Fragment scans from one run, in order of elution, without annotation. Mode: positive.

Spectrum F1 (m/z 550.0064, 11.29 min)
**> 40 %** 526.9931
**10–40 %** 115.9587	133.9698	527.5021	527.9902	537.0011
**≤ 10 %** 113.9644	131.9711	134.9700	135.9711	151.9776	165.9444	185.9530	202.9627	227.9272	236.9582	247.9299	256.9695	319.9324	321.9306	326.8090	433.9330	453.9427	497.7579	515.4920	525.9987	526.4993	537.9935

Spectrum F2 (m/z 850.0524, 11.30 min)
**> 40 %** 808.0013
**10–40 %** 809.0056	850.0400
**≤ 10 %** 175.9879	245.9341	246.9215	299.9245	329.9764	357.9570	359.9417	543.9626	563.9708	635.9702	655.9691	675.9830	677.0073	807.9118

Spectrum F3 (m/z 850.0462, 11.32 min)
**> 40 %** 808.0030
**10–40 %** 809.0051	850.0497
**≤ 10 %** 105.0328	245.9372	254.9734	317.9326	359.9476	451.9565	471.9593	543.9628	563.9662	583.9781	655.9677	675.9789	676.9857	693.9901	765.3999	807.8261

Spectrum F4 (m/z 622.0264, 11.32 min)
**> 40 %** 622.0283
**10–40 %** 413.9764
**≤ 10 %** 229.9199	232.9249	247.9344	267.9363	269.9362	270.0028	270.9458	287.9402	299.3442	331.9454	340.8452	373.7371	395.9638	415.7241	464.7880	465.6981	477.9901	482.7253	497.7448	527.2090	540.0084	555.1370	558.0147	576.5350	576.7674	611.3292

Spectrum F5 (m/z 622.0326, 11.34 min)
**> 40 %** 622.0266
**≤ 10 %** 125.9947	251.0153	259.2009	290.9278	329.9566	337.1025	345.7206	415.9747	457.9900	469.9546	475.9994	477.9853	485.3743	503.7161	521.6580	522.7499	539.9918	542.0273	552.7300	562.0954	567.3234	572.9307	578.2047	587.2335	604.3089	604.7578	608.5508

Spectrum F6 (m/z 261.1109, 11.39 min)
**> 40 %** 261.1103
**≤ 10 %** 80.9434	84.9572	98.9840	165.1269	172.9202	178.1231	179.9889	184.9870	190.9641	196.9642	213.9728	220.9161	223.8243	224.9487	227.9523	238.0071	256.9365

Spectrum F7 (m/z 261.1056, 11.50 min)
**> 40 %** 97.0662	143.1017	154.9434	159.9627	160.9968	180.9647	185.0613	195.9631	201.9255	214.9595	229.8323	233.9257	238.8544	243.2105	244.9398

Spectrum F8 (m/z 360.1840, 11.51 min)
**> 40 %** 163.0757
**10–40 %** 105.0324	163.0462	164.0786	314.8766
**≤ 10 %** 81.0600	139.0056	165.0816	202.8590	216.8934	228.9062	247.9486	249.8955	257.9087	266.8278	267.8892	269.8569	283.0221	295.0562	299.1609	299.2520	304.8918	305.3383	323.2463	333.8799	348.8101	348.8586	355.9154

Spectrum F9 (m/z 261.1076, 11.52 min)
**> 40 %** 261.1083
**10–40 %** 250.9553
**≤ 10 %** 119.0745	120.9594	152.1314	157.9893	167.0569	175.1519	188.9264	212.9294	220.8591	236.8771	242.9163	255.9155	258.9112

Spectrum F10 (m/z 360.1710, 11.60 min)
**> 40 %** 163.0750
**10–40 %** 105.0331	314.8727
**≤ 10 %** 89.0607	106.0351	136.9322	149.0199	163.0523	164.0774	195.0573	196.9421	216.8986	234.0116	241.0018	254.9083	261.1108	261.8664	267.8834	285.8934	295.8851	302.8727	305.8503	318.9602	320.7668	324.8721	327.8588	341.8280	347.8485

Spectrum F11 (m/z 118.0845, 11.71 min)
**> 40 %** 118.0847
**≤ 10 %** 94.9432	110.9574

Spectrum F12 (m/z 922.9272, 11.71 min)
**> 40 %** 565.9619	677.9774	789.9902
**10–40 %** 229.9215	245.9370	247.9328	250.9115	319.9342	321.9296	341.9388	433.9431	453.9475	790.9926
**≤ 10 %** 175.9886	227.9265	248.9174	256.9676	268.9246	299.9269	339.9400	451.9519	454.9358	543.9561	545.9527	563.9641	657.9696	675.9820	678.9756

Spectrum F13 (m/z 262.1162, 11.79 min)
**> 40 %** 262.1141
**10–40 %** 83.0457	93.0687	95.0811	139.0694	164.0757	175.8599	181.1203	187.9990	203.0699	220.9136	236.0014	238.0918	238.9534	244.9239	245.2229

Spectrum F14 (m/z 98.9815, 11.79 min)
**> 40 %** 98.9828
**10–40 %** 96.0083
**≤ 10 %** 80.9713	87.0015	90.9472

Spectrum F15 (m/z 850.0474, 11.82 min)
**> 40 %** 807.9994
**10–40 %** 808.9957	850.0533
**≤ 10 %** 173.9837	175.9887	182.9659	232.9248	245.8811	248.9167	266.9260	299.9350	319.9272	391.9229	436.9298	451.9561	515.9993	563.9608	564.9609	614.7457	655.9682	675.9841	677.0225	713.8500	807.8747	810.0004

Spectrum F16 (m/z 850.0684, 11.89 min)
**> 40 %** 807.9999
**10–40 %** 675.9844	809.0117
**≤ 10 %** 161.0298	175.9864	216.9601	236.9624	241.9429	243.9346	245.9390	319.9346	339.9362	358.8990	359.9420	411.9613	471.9560	472.9319	500.9899	543.9571	568.9630	583.9672	635.9677	655.9667	683.3989	697.9686	789.1724	809.3615	810.0043

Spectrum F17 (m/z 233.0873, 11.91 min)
**> 40 %** 101.0583	103.0043	105.0338	106.0422	136.9311	158.0957	162.9161	197.0120	203.0967	209.9393	211.9401	227.9952
**10–40 %** 188.9294	190.9589	191.9721	209.0724	219.8759

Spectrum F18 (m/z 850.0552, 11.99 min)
**> 40 %** 808.0035
**10–40 %** 809.0034	850.0522
**≤ 10 %** 125.9913	175.9879	243.9421	245.9401	299.9281	319.9276	359.9430	368.9896	431.9509	449.9594	523.9538	563.9697	583.9750	623.0234	655.9777	656.9820	675.9886	676.9946	693.9893	807.7687	809.9949

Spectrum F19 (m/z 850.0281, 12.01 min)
**> 40 %** 808.0001
**10–40 %** 809.0035
**≤ 10 %** 105.0349	173.9972	212.9131	228.9087	245.9375	247.9344	251.9978	256.9652	319.9237	338.9247	344.9309	451.9230	451.9604	471.9551	543.9619	548.9609	563.9730	607.7151	635.7122	655.9744	675.9796	693.9854	709.2842	808.7803	809.9970	810.0380

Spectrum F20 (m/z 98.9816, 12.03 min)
**> 40 %** 98.9833
**10–40 %** 87.0026	96.0100
**≤ 10 %** 80.9733	95.9915

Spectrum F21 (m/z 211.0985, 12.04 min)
**> 40 %** 149.0585
**10–40 %** 105.0320
**≤ 10 %** 106.0358	126.9823	133.1027	135.1157	143.9935	149.0079	150.0671	160.8869	163.0587	164.0833	167.9346	168.9197	175.0932	190.0025	193.8725	195.1205	209.0658

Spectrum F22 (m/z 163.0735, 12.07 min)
**> 40 %** 105.0329	163.0762
**≤ 10 %** 107.0088	118.9406	129.9685	147.0802

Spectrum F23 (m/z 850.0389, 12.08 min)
**> 40 %** 807.9998
**10–40 %** 809.0031	850.0421
**≤ 10 %** 188.9587	192.9735	245.9384	246.9134	247.9288	248.9131	256.9788	299.9294	320.9007	327.9854	409.9550	411.7834	451.9584	460.9897	492.3107	518.9540	543.9561	563.9628	628.6392	655.9629	666.8132	675.9825	694.0131	807.7795	810.0140

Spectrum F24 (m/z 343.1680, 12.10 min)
**> 40 %** 163.0756
**10–40 %** 105.0322	164.0801
**≤ 10 %** 123.0407	157.0914	177.0120	208.8820	208.9302	220.9095	229.0227	244.9478	256.9071	264.9527	267.9610	278.3496	283.0321	285.0677	287.0185	294.8680	300.8359	304.0228	307.1210	322.0028	322.9914	328.8681	332.9251

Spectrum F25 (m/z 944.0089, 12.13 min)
**> 40 %** 944.0007
**10–40 %** 664.6311	806.0227
**≤ 10 %** 129.0449	166.0323	261.1104	267.1583	337.0885	431.9722	435.9978	446.9442	511.0411	540.6862	572.0033	576.3520	576.4606	682.8293	694.3646	695.6586	748.5803	754.3062	774.9216	820.4012	859.7309	867.4714	881.5010	901.9720	902.0225

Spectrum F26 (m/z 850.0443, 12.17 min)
**> 40 %** 808.0006
**10–40 %** 675.9830	809.0060	850.0521
**≤ 10 %** 175.9885	185.9443	236.9562	243.9389	246.9202	258.9608	297.9716	299.9280	319.9254	328.8171	438.8090	451.9564	452.9498	471.9632	523.9499	543.9532	563.9730	574.0251	635.1979	678.9764	695.9879	800.8527	807.8603	810.0063

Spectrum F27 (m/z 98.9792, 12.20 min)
**> 40 %** 98.9832
**10–40 %** 87.0028	96.0066
**≤ 10 %** 90.9481

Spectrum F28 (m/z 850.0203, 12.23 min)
**> 40 %** 808.0007
**10–40 %** 809.0004
**≤ 10 %** 194.0066	220.0618	225.9370	232.9352	236.9528	241.0344	299.9213	317.9370	319.9313	340.9249	431.9510	442.0063	451.9369	453.9031	491.4272	543.9673	563.9613	576.7604	635.9664	655.9761	675.9747	694.0114	695.9703	805.4034	807.7614	810.0106

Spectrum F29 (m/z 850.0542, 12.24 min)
**> 40 %** 807.9990	850.0436
**10–40 %** 675.9896	809.0029
**≤ 10 %** 207.0033	231.9122	232.9159	236.9584	266.9244	284.8623	289.9439	309.9317	315.9869	317.9269	329.9796	348.8607	439.9862	471.9557	524.9636	543.9579	583.9124	583.9624	667.5694	686.4404	696.0004	733.6094	807.9235	809.3493

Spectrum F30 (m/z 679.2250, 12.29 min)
**> 40 %** 337.1031	365.1358	366.1390
**10–40 %** 163.0744	172.9482	338.1115	339.1182	352.8421
**≤ 10 %** 105.0350	215.0189	224.9904	350.7822	365.0712	381.8522	411.1798	434.1906	473.7985	507.0625	532.0532	547.0507	567.8827	587.7344	612.8308	618.0005	619.3305	623.2101	648.6940	663.2347

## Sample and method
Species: Homo sapiens
Instrument: maXis
Material: feces
Project: Danone fermentation study
MassIVE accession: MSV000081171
